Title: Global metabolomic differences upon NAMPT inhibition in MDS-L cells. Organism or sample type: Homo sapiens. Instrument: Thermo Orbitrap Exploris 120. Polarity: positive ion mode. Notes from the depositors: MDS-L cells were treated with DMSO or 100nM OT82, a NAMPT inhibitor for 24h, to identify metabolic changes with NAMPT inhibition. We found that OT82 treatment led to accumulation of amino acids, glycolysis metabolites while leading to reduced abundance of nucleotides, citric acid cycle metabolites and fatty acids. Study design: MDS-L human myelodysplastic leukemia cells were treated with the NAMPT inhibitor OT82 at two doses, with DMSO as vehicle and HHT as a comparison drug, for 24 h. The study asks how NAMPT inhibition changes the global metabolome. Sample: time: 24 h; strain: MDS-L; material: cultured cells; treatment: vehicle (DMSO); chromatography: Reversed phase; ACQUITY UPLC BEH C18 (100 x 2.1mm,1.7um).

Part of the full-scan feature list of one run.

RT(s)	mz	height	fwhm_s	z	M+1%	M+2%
130	276.096	4.7e5	1	2	41	-
130	295.118	4.6e5	1	-	-	-
130	119.084	4.1e5	2	-	-	-
130	299.149	3.3e5	1	-	-	-
130	340.321	3.3e5	2	-	-	-
130	494.254	3.0e5	1	-	-	-
130	165.076	2.4e5	1	-	-	-
130	256.582	2.3e5	1	-	-	-
130	495.153	1.8e5	2	-	-	-
130	131.023	4.4e4	2	-	-	-
130	119.086	3.3e5	2	-	-	-
130	515.136	3.2e5	2	-	-	-
130	135.081	3.1e5	1	-	-	-
130	271.188	2.7e5	2	-	-	-
130	295.191	2.3e5	2	-	-	-
130	573.169	1.6e5	1	-	-	-
130	537.119	1.2e5	2	-	-	-
130	234.071	8.5e4	1	-	-	-
131	90.008	1.1e5	4	-	-	-
131	709.661	4.1e5	2	1	54	-
131	304.894	3.6e5	10	-	-	-
131	83.208	2.2e5	2	-	-	-
131	134.097	1.8e5	3	-	-	-
131	134.095	1.6e5	3	-	-	-
131	244.074	1.1e5	3	-	-	-
131	699.632	4.4e5	1	1	41	-
131	183.988	1.3e5	2	-	-	-
131	209.946	1.1e5	7	-	-	-
131	163.991	1.1e5	7	-	-	-
131	80.948	1.3e5	5	-	-	-
131	67.042	1.0e5	7	-	-	-
132	83.061	2.9e5	1	-	-	-
132	128.904	9.8e4	4	-	-	-
132	131.974	1.3e5	2	-	-	-
133	68.994	9.0e4	2	-	-	-
133	426.358	4.4e5	2	1	27	-
133	111.522	1.5e5	6	-	-	-
133	84.081	6.2e4	2	-	-	-
133	297.242	4.2e4	2	-	-	-
133	91.055	3.2e5	2	-	-	-
